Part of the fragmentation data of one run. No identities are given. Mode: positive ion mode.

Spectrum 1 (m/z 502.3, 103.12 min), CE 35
(381.0,125)
(380.4,60)
(339.1,45)
(295.1,36)
(251.1,1000)
(218.9,28)
(207.1,196)
(191.0,34)
(163.0,166)
(147.0,59)

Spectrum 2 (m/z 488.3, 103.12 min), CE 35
(383.0,582)
(382.2,302)
(381.0,274)
(340.9,167)
(253.0,1000)
(252.0,407)
(251.0,601)
(209.0,129)
(207.0,101)
(147.0,132)

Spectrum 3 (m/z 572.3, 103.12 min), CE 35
(554.6,1000)
(553.6,895)
(513.4,373)
(509.2,248)
(475.5,232)
(465.3,326)
(381.2,280)
(373.3,236)
(339.1,263)
(308.3,271)

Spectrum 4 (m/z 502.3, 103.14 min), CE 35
(381.0,137)
(380.1,26)
(339.0,44)
(294.9,41)
(251.0,1000)
(219.0,34)
(207.1,210)
(190.9,36)
(163.0,174)
(147.0,66)

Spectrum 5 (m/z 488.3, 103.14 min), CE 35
(382.9,931)
(381.9,477)
(380.9,358)
(340.9,218)
(253.2,1000)
(252.2,818)
(251.0,872)
(209.0,171)
(207.0,153)
(147.0,193)

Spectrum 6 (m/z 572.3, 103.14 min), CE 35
(555.0,190)
(554.4,713)
(553.5,1000)
(545.4,217)
(527.5,170)
(513.3,278)
(425.8,269)
(399.2,219)
(394.3,176)
(371.3,210)

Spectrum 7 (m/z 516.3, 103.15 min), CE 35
(381.0,252)
(380.3,67)
(339.0,67)
(338.3,26)
(294.9,37)
(251.1,1000)
(219.0,43)
(207.1,191)
(190.9,48)
(163.1,156)

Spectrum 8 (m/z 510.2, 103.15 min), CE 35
(492.6,725)
(479.1,583)
(473.4,375)
(452.5,481)
(451.3,488)
(447.7,355)
(436.5,380)
(435.4,438)
(391.1,361)
(377.3,1000)

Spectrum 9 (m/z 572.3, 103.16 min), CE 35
(555.4,176)
(554.5,1000)
(553.5,657)
(536.3,200)
(514.3,205)
(511.4,171)
(380.8,211)
(354.2,273)
(337.0,155)
(251.2,253)

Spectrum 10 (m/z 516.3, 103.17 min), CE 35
(380.9,277)
(338.8,58)
(251.0,1000)
(221.0,26)
(219.0,30)
(207.1,203)
(191.3,20)
(163.0,169)
(147.1,20)

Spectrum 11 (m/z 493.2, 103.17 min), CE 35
(493.4,1000)
(485.1,16)
(475.6,29)
(311.4,23)
(298.3,15)
(297.6,22)
(241.1,17)
(231.2,76)
(211.0,16)
(169.2,16)

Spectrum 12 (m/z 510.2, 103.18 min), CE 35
(491.3,758)
(475.3,404)
(465.5,403)
(451.5,570)
(447.8,633)
(438.4,449)
(402.9,1000)
(378.4,586)
(279.4,422)
(209.3,671)

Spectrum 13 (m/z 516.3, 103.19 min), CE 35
(380.7,248)
(379.1,45)
(338.9,65)
(294.9,43)
(251.1,1000)
(207.1,180)
(191.0,40)
(163.1,158)
(147.1,29)

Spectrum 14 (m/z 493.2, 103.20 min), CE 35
(493.3,1000)
(475.6,12)
(401.4,10)
(389.4,6)
(385.1,19)
(255.1,10)
(254.0,14)
(253.3,9)
(231.2,6)
(150.9,9)

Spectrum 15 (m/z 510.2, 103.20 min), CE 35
(493.5,366)
(492.8,184)
(454.1,271)
(434.5,384)
(428.5,275)
(417.4,312)
(304.1,330)
(298.1,239)
(256.1,1000)
(187.1,348)

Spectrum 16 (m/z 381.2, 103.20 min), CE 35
(381.3,1000)
(363.2,246)
(361.4,180)
(323.0,169)
(321.3,258)
(310.0,553)
(269.4,187)
(251.1,275)
(223.1,427)
(133.1,503)

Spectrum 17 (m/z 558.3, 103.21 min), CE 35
(540.4,275)
(539.4,331)
(523.4,204)
(515.4,422)
(513.7,378)
(501.3,665)
(380.7,567)
(367.0,196)
(251.1,1000)
(162.1,217)

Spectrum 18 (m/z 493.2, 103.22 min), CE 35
(493.2,1000)
(475.6,14)
(435.3,6)
(385.0,10)
(337.4,8)
(297.8,10)
(283.9,6)
(231.2,19)
(161.0,6)

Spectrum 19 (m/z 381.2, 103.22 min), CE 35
(381.1,1000)
(366.3,191)
(363.4,213)
(345.5,105)
(340.3,125)
(339.1,214)
(313.3,85)
(273.2,141)
(207.1,84)
(137.0,110)

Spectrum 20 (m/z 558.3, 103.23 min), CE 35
(540.4,743)
(539.3,382)
(530.6,645)
(513.8,274)
(501.3,1000)
(393.2,297)
(390.3,240)
(295.3,231)
(252.0,252)
(251.1,255)

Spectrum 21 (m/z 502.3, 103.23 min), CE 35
(381.9,257)
(380.8,110)
(340.0,67)
(252.1,1000)
(251.0,890)
(208.0,141)
(207.0,200)
(164.1,129)
(162.9,199)
(147.0,78)

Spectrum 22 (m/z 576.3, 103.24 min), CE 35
(307.0,87)
(297.2,74)
(295.1,76)
(263.0,258)
(251.1,684)
(221.0,1000)
(219.0,183)
(207.1,563)
(191.0,145)
(163.1,104)

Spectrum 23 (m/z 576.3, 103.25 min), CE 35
(297.2,70)
(295.1,78)
(265.0,71)
(263.2,272)
(251.0,758)
(221.1,1000)
(219.0,173)
(207.1,479)
(191.0,152)
(163.0,101)

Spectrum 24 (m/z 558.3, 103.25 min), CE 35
(558.2,579)
(540.6,984)
(539.6,466)
(529.5,517)
(513.4,423)
(511.6,523)
(501.4,1000)
(498.4,495)
(339.0,482)
(251.2,647)

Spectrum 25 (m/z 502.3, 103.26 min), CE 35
(382.0,156)
(380.9,124)
(338.8,56)
(252.1,705)
(251.0,1000)
(208.1,130)
(206.9,209)
(164.1,68)
(163.0,174)
(147.0,82)

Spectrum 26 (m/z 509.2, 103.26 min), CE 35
(493.2,418)
(479.4,393)
(451.3,406)
(423.2,556)
(407.4,474)
(391.4,564)
(327.3,453)
(323.2,1000)
(309.3,602)
(241.4,463)

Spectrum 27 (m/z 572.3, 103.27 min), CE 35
(555.3,1000)
(529.4,298)
(527.3,345)
(515.5,699)
(485.4,223)
(443.5,288)
(441.2,242)
(385.2,249)
(367.2,246)
(265.2,387)

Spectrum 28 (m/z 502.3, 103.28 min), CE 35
(382.0,168)
(380.9,94)
(339.3,92)
(252.1,1000)
(250.9,885)
(208.0,127)
(207.0,141)
(164.0,131)
(163.0,157)
(147.0,93)

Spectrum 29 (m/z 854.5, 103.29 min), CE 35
(602.1,413)
(538.9,554)
(494.9,1000)
(450.8,813)
(354.2,433)
(336.9,347)
(320.9,433)
(309.1,369)
(277.0,839)
(265.0,376)

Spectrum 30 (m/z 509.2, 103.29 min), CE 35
(496.5,87)
(493.1,1000)
(479.5,90)
(464.4,99)
(455.3,112)
(449.4,189)
(447.6,91)
(439.2,137)
(423.1,87)
(225.4,140)

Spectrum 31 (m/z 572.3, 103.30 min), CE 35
(555.7,1000)
(554.9,799)
(528.8,233)
(515.5,506)
(513.7,326)
(485.4,587)
(441.2,326)
(367.3,210)
(351.2,209)
(296.9,265)

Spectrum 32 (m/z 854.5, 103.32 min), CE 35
(558.0,264)
(539.0,242)
(495.1,355)
(450.8,1000)
(406.9,247)
(381.0,344)
(337.0,471)
(320.9,286)
(309.1,269)
(277.0,871)

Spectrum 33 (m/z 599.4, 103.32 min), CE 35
(582.5,1000)
(544.4,312)
(542.3,286)
(432.4,134)
(431.5,136)
(420.5,206)
(419.6,202)
(392.4,264)
(248.3,123)
(221.3,162)

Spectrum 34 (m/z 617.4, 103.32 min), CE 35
(599.5,1000)
(589.5,102)
(573.6,108)
(571.5,181)
(559.4,752)
(557.4,216)
(543.4,218)
(529.5,101)
(443.6,105)
(395.4,156)

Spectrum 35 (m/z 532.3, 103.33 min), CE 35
(513.4,51)
(425.0,284)
(424.2,49)
(295.1,125)
(263.0,243)
(251.1,396)
(219.0,61)
(207.1,1000)
(191.0,72)
(163.1,407)

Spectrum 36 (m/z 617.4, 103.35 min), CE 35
(599.5,1000)
(571.4,72)
(559.6,644)
(557.6,147)
(529.6,178)
(407.4,82)
(295.2,86)
(291.4,91)
(287.1,73)
(266.9,87)

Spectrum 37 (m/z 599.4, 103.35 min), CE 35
(582.4,1000)
(544.2,223)
(542.4,96)
(486.3,102)
(432.5,171)
(420.4,222)
(419.4,196)
(392.4,113)
(376.2,102)
(221.3,164)

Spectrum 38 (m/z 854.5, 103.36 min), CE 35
(558.1,393)
(494.8,651)
(451.1,791)
(406.8,652)
(398.2,365)
(381.0,809)
(337.0,648)
(321.1,465)
(279.0,406)
(277.1,1000)

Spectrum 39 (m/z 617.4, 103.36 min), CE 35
(601.7,239)
(601.0,295)
(600.3,1000)
(599.3,210)
(574.6,224)
(560.5,784)
(559.7,614)
(555.5,182)
(476.6,171)
(294.0,191)

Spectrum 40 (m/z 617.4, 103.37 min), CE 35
(599.6,290)
(571.4,169)
(559.4,1000)
(557.4,253)
(555.1,195)
(543.0,140)
(531.1,114)
(529.5,109)
(383.0,133)
(325.2,108)

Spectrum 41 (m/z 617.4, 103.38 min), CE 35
(600.6,1000)
(586.5,206)
(558.8,136)
(521.7,129)
(516.4,153)
(501.4,139)
(477.9,92)
(394.5,91)
(363.1,88)
(362.3,108)

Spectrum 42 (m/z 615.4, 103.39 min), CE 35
(597.4,850)
(579.4,101)
(557.4,97)
(541.4,70)
(523.4,1000)
(509.3,88)
(505.4,85)
(389.3,92)
(363.2,58)
(221.1,185)

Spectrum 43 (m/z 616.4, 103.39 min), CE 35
(598.4,1000)
(597.7,127)
(580.4,100)
(558.5,156)
(524.5,510)
(523.6,148)
(510.4,84)
(390.3,72)
(222.2,62)
(221.0,110)

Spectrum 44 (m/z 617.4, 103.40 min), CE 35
(617.7,171)
(600.6,1000)
(570.7,140)
(560.6,221)
(558.6,157)
(546.6,239)
(544.7,182)
(518.8,274)
(512.1,157)
(478.2,177)

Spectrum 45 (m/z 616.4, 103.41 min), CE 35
(598.4,1000)
(558.5,695)
(557.5,403)
(524.6,194)
(523.9,296)
(445.4,177)
(381.6,135)
(288.2,142)
(222.1,218)
(207.8,205)

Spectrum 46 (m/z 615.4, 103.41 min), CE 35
(597.4,999)
(579.5,108)
(557.4,107)
(541.4,66)
(523.4,1000)
(509.4,82)
(505.4,111)
(429.3,68)
(389.3,101)
(221.1,148)

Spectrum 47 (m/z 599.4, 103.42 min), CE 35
(583.4,1000)
(565.5,143)
(543.5,183)
(509.5,307)
(433.5,135)
(421.4,173)
(420.3,138)
(287.3,130)
(222.2,182)
(221.2,184)

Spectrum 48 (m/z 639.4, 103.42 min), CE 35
(621.4,30)
(581.5,1000)
(547.3,110)
(533.3,89)
(489.4,46)
(475.4,33)
(441.3,21)

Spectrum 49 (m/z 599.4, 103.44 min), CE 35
(583.5,1000)
(545.4,255)
(543.4,173)
(509.4,332)
(508.7,167)
(421.4,311)
(420.5,346)
(393.4,194)
(222.1,186)
(221.3,316)

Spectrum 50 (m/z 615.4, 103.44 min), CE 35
(597.3,941)
(579.5,142)
(557.4,126)
(541.3,59)
(523.3,1000)
(509.4,83)
(505.4,88)
(389.3,87)
(247.1,58)
(221.0,182)

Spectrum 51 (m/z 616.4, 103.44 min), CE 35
(598.5,1000)
(580.4,60)
(558.5,241)
(524.4,465)
(523.3,86)
(445.4,78)
(353.0,74)
(287.3,67)
(221.2,57)
(194.8,62)

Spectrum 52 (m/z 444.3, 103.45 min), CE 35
(427.2,24)
(337.1,1000)
(336.3,230)
(296.3,23)
(294.9,270)
(147.0,75)

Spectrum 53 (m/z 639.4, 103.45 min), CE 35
(621.6,28)
(581.4,1000)
(547.4,186)
(533.3,100)
(489.4,53)
(475.3,50)
(441.3,34)
(383.3,21)

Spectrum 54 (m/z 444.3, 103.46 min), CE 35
(337.1,1000)
(336.2,174)
(294.9,241)
(147.0,73)

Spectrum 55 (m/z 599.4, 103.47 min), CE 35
(583.5,1000)
(545.5,241)
(509.4,374)
(508.4,249)
(421.4,132)
(393.3,141)
(377.1,102)
(223.2,167)
(222.0,188)
(221.2,233)

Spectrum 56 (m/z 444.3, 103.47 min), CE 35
(338.1,1000)
(337.2,788)
(336.3,103)
(296.0,209)
(295.0,145)
(147.1,83)

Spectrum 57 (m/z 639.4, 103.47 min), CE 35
(621.4,27)
(581.4,1000)
(547.4,161)
(533.5,98)
(489.4,39)
(475.4,49)
(441.3,29)

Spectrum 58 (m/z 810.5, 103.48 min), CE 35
(558.1,549)
(538.7,505)
(495.0,857)
(451.0,1000)
(450.3,367)
(321.0,523)
(293.1,373)
(277.0,991)
(235.1,418)
(233.0,665)

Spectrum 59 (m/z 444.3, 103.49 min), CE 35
(336.9,1000)
(295.0,201)
(147.1,58)

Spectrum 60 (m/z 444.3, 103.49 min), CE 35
(338.0,1000)
(337.2,908)
(336.4,100)
(296.0,209)
(294.9,171)
(148.0,25)
(147.0,93)

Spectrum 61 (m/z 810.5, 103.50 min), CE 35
(495.0,876)
(494.3,341)
(451.0,1000)
(450.3,403)
(321.1,482)
(293.0,453)
(277.0,919)
(264.9,354)
(235.1,321)
(233.1,537)

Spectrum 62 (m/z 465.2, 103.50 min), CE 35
(447.3,1000)
(446.3,243)
(406.6,339)
(405.4,344)
(403.4,315)
(377.3,271)
(365.4,213)
(349.1,219)
(307.4,271)
(207.2,210)

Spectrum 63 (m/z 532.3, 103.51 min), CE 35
(424.9,146)
(382.8,62)
(350.8,73)
(294.8,266)
(263.0,213)
(251.1,417)
(221.0,763)
(207.0,1000)
(191.0,54)
(163.1,450)

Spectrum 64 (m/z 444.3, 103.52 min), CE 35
(338.0,1000)
(337.0,391)
(336.3,51)
(296.1,206)
(295.0,98)
(147.0,96)

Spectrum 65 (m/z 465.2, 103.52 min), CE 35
(447.5,1000)
(446.7,339)
(429.3,244)
(419.3,594)
(407.3,493)
(406.3,227)
(405.3,917)
(377.3,413)
(321.3,420)
(307.2,271)

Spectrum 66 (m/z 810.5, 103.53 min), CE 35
(558.1,302)
(494.7,671)
(451.0,1000)
(406.9,414)
(337.0,297)
(321.0,347)
(292.9,318)
(277.1,752)
(234.9,249)
(233.1,384)

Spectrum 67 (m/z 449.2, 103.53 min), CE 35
(431.2,1000)
(391.3,459)
(390.3,298)
(349.1,288)
(341.1,328)
(340.2,252)
(339.0,235)
(291.2,338)
(210.9,370)
(207.3,331)

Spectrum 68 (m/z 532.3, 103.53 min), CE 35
(513.5,73)
(425.0,94)
(350.8,80)
(294.8,264)
(263.0,282)
(251.0,414)
(221.0,850)
(207.1,1000)
(191.1,49)
(163.1,445)

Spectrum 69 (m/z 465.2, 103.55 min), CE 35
(447.4,288)
(446.4,667)
(429.3,282)
(407.3,935)
(405.4,1000)
(375.2,184)
(341.2,213)
(335.2,159)
(268.4,210)
(136.9,160)

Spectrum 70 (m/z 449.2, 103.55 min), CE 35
(431.3,1000)
(413.5,229)
(405.3,234)
(391.3,337)
(389.6,539)
(385.5,221)
(361.0,257)
(342.1,575)
(340.1,698)
(319.2,267)

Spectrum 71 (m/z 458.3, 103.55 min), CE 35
(458.6,237)
(441.3,70)
(440.4,85)
(426.6,97)
(384.3,73)
(354.2,70)
(336.9,1000)
(294.9,862)
(206.8,169)
(147.0,378)

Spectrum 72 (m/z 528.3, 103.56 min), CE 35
(528.6,1000)
(510.6,869)
(433.6,537)
(399.4,720)
(358.7,477)
(341.1,483)
(320.6,454)
(294.5,454)
(262.0,742)
(182.4,474)

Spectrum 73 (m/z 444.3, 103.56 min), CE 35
(339.0,1000)
(338.3,541)
(336.9,512)
(297.1,149)
(296.3,127)
(295.0,115)
(147.0,96)

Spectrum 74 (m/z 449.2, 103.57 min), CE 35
(431.4,328)
(413.4,539)
(391.2,785)
(389.4,647)
(363.6,355)
(340.7,938)
(340.1,662)
(338.9,1000)
(300.2,311)
(293.3,436)

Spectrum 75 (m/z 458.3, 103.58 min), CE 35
(443.1,535)
(440.5,1000)
(399.5,286)
(381.5,390)
(360.3,348)
(353.7,446)
(336.8,240)
(333.6,358)
(324.1,531)
(164.3,389)

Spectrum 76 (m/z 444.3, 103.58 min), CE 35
(339.1,1000)
(338.1,433)
(336.9,452)
(336.2,33)
(296.9,234)
(296.1,116)
(295.0,140)
(147.0,102)

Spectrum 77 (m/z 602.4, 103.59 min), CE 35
(584.4,1000)
(583.8,95)
(566.5,90)
(528.5,78)
(510.4,844)
(509.3,436)
(444.4,76)
(223.1,123)
(222.2,81)
(221.3,104)

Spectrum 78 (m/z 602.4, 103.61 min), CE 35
(584.4,1000)
(566.5,147)
(546.4,94)
(510.3,499)
(509.4,229)
(508.5,85)
(393.3,66)
(366.2,69)
(223.2,71)
(222.2,70)

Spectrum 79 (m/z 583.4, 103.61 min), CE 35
(565.6,1000)
(565.0,476)
(547.3,218)
(527.5,162)
(509.5,215)
(491.4,417)
(403.4,151)
(375.4,203)
(277.3,147)
(221.1,202)

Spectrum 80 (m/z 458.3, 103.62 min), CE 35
(441.5,437)
(440.4,1000)
(412.2,522)
(374.4,527)
(359.4,723)
(356.7,573)
(316.4,601)
(302.1,436)
(254.5,577)
(210.1,891)

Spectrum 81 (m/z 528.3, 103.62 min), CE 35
(500.4,360)
(485.4,268)
(482.4,495)
(477.1,377)
(439.1,228)
(431.6,227)
(394.3,801)
(318.3,1000)
(303.2,402)
(213.2,316)

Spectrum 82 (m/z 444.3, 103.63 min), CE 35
(339.0,1000)
(338.0,358)
(336.9,377)
(336.3,46)
(297.2,126)
(296.5,193)
(295.0,199)
(146.9,68)

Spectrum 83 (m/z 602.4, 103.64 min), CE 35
(584.5,1000)
(582.4,91)
(566.4,126)
(510.5,827)
(509.4,393)
(508.5,101)
(421.5,74)
(379.4,92)
(222.3,69)
(221.2,106)

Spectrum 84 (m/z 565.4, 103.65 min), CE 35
(565.3,159)
(548.5,355)
(547.5,382)
(529.2,200)
(509.4,241)
(507.4,1000)
(506.3,163)
(477.2,231)
(355.2,160)
(265.2,209)

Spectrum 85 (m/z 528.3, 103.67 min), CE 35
(528.5,229)
(510.5,376)
(500.2,571)
(485.7,377)
(471.4,194)
(470.3,196)
(469.2,224)
(394.4,1000)
(393.5,296)
(311.4,702)

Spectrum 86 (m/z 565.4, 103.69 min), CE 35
(548.4,329)
(547.4,1000)
(509.4,218)
(507.3,971)
(506.3,299)
(493.4,172)
(491.1,187)
(473.4,266)
(433.4,312)
(357.4,169)

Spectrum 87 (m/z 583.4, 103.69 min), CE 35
(566.5,1000)
(565.9,613)
(548.5,180)
(492.5,301)
(376.4,128)
(375.4,114)
(371.3,251)
(277.1,105)
(221.1,228)
(207.0,112)

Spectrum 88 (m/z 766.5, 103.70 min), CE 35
(558.2,257)
(495.1,401)
(450.9,1000)
(450.2,221)
(320.9,394)
(277.0,600)
(265.1,304)
(235.1,355)
(233.0,544)
(221.1,260)

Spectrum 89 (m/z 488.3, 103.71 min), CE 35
(470.4,31)
(381.1,472)
(380.4,126)
(338.8,139)
(295.0,48)
(290.6,27)
(251.1,1000)
(207.1,107)
(163.1,84)
(147.0,83)

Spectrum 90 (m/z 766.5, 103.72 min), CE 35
(558.3,233)
(494.9,585)
(451.1,1000)
(450.3,338)
(406.9,496)
(320.9,385)
(276.9,859)
(235.0,317)
(233.1,725)
(221.1,231)

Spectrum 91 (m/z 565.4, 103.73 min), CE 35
(548.6,244)
(547.4,478)
(546.7,235)
(509.5,284)
(507.4,1000)
(506.4,250)
(505.4,239)
(493.6,190)
(393.5,194)
(385.2,189)

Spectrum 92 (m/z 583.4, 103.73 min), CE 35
(567.4,126)
(566.5,1000)
(565.6,213)
(523.9,109)
(510.5,172)
(492.5,237)
(491.4,143)
(371.0,137)
(277.5,93)
(221.2,138)

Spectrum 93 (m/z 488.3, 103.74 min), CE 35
(470.3,52)
(380.9,576)
(380.3,148)
(339.0,100)
(295.0,43)
(251.2,1000)
(250.5,99)
(207.1,151)
(163.0,65)
(147.1,82)

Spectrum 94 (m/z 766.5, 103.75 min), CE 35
(558.0,239)
(495.0,359)
(451.0,1000)
(406.9,407)
(320.9,325)
(293.0,201)
(277.1,796)
(235.0,268)
(233.1,509)
(221.1,173)

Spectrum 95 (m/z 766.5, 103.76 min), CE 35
(494.9,531)
(451.9,704)
(451.0,1000)
(407.8,481)
(406.7,763)
(320.9,400)
(278.1,391)
(277.0,922)
(235.1,395)
(233.1,696)

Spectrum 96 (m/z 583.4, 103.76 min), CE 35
(566.4,1000)
(565.7,420)
(548.4,316)
(528.5,102)
(492.5,277)
(402.4,122)
(378.4,101)
(376.5,126)
(371.2,153)
(363.4,129)

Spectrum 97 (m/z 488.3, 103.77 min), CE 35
(470.4,154)
(453.0,55)
(427.5,53)
(381.2,300)
(380.5,315)
(338.9,152)
(251.1,1000)
(221.2,59)
(207.1,189)
(163.2,64)

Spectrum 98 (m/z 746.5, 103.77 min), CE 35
(729.4,297)
(728.6,138)
(727.7,123)
(711.4,1000)
(693.4,168)
(565.1,287)
(547.4,791)
(546.7,127)
(529.4,816)
(511.5,268)

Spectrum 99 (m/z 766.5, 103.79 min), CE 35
(495.0,502)
(452.0,471)
(451.0,853)
(407.9,620)
(406.9,1000)
(321.0,433)
(310.1,442)
(293.0,501)
(277.0,925)
(233.0,733)

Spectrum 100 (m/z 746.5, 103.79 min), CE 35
(729.5,429)
(728.5,205)
(711.4,1000)
(686.5,175)
(685.4,144)
(565.1,314)
(547.5,672)
(546.8,132)
(529.4,836)
(511.5,169)

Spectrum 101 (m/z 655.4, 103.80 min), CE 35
(637.4,83)
(636.8,79)
(597.4,1000)
(595.3,59)
(567.5,28)
(563.3,292)
(549.3,283)
(491.3,56)
(439.1,36)
(202.0,28)

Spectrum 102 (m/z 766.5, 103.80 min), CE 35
(560.1,736)
(453.1,594)
(452.4,804)
(451.0,833)
(409.0,740)
(407.1,767)
(292.9,925)
(278.1,596)
(277.0,1000)
(235.2,890)

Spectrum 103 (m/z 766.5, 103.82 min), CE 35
(494.6,221)
(451.8,365)
(450.7,573)
(407.9,370)
(406.8,755)
(292.9,428)
(278.1,334)
(277.0,1000)
(235.0,379)
(233.0,304)

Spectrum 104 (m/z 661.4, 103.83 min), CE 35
(643.5,398)
(615.5,1000)
(601.2,157)
(597.4,186)
(569.4,161)
(437.4,180)
(411.3,146)
(382.3,241)
(345.2,219)
(286.2,129)

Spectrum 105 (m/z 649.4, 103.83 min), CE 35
(631.5,1000)
(603.8,250)
(593.1,522)
(591.3,697)
(589.4,494)
(561.0,473)
(537.3,222)
(517.5,290)
(363.2,205)
(279.4,232)

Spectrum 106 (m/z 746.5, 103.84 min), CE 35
(729.4,317)
(728.4,131)
(711.4,1000)
(693.4,223)
(687.7,90)
(675.5,120)
(565.2,358)
(547.3,700)
(529.4,816)
(511.5,97)

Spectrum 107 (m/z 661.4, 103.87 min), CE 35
(643.5,287)
(615.4,1000)
(597.4,263)
(569.4,317)
(437.2,414)
(411.2,211)
(382.4,320)
(345.4,222)
(247.1,200)
(221.1,163)

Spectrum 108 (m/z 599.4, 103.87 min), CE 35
(581.5,438)
(563.5,78)
(507.4,1000)
(441.4,74)
(391.3,55)
(377.3,59)
(281.2,40)
(221.1,147)
(209.1,51)
(207.1,39)

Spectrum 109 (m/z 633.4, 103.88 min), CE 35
(616.3,172)
(615.5,1000)
(597.6,204)
(587.4,389)
(575.4,198)
(573.4,450)
(381.5,114)
(303.1,119)
(286.0,226)
(221.2,214)

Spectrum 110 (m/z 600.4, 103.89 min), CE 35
(582.4,1000)
(564.4,151)
(508.4,896)
(507.6,266)
(490.5,54)
(442.4,63)
(378.2,57)
(365.3,53)
(222.2,53)
(221.1,101)

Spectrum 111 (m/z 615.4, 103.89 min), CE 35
(599.4,1000)
(581.3,169)
(559.3,110)
(525.4,480)
(524.6,210)
(391.4,102)
(287.2,97)
(286.2,291)
(233.2,94)
(221.2,212)

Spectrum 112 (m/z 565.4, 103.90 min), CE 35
(549.3,322)
(548.5,896)
(547.3,488)
(510.5,500)
(509.4,272)
(508.4,1000)
(507.5,507)
(474.4,402)
(473.4,278)
(221.3,283)

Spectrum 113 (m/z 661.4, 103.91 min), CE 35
(643.4,316)
(615.5,1000)
(597.4,311)
(569.3,219)
(437.2,276)
(411.3,183)
(382.4,218)
(345.3,230)
(247.1,198)
(221.2,141)

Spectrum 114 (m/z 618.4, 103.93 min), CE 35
(600.3,1000)
(582.3,276)
(560.6,227)
(526.4,246)
(525.2,210)
(392.3,170)
(391.3,126)
(287.2,285)
(272.3,122)
(253.5,140)

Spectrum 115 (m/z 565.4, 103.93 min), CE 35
(549.4,399)
(548.5,990)
(547.5,637)
(510.4,396)
(508.4,1000)
(507.5,389)
(474.4,576)
(473.4,428)
(311.3,325)
(221.2,362)

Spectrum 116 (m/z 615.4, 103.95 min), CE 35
(598.4,766)
(580.4,173)
(524.3,1000)
(523.4,346)
(378.4,88)
(313.2,101)
(287.3,212)
(286.2,290)
(222.1,92)
(221.2,247)

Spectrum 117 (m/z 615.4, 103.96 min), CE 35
(599.5,1000)
(598.9,100)
(581.4,171)
(559.6,124)
(525.4,521)
(524.4,191)
(391.3,129)
(287.2,184)
(286.1,295)
(221.2,181)

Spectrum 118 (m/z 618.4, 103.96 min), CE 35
(600.4,1000)
(560.5,280)
(526.5,260)
(525.4,311)
(468.3,134)
(392.2,122)
(312.4,133)
(288.2,114)
(287.4,198)
(286.2,289)

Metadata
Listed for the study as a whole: Petroselinum crispum, blank sample
Instrument: LTQ-FT (Thermo Fisher Scientific)
This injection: cultivar: Paramount; treatment: greenhouse grown, 15N labeled; tissue: shoot; organism: Petroselinum crispum
Data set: LC-MS analysis of parsley
Repository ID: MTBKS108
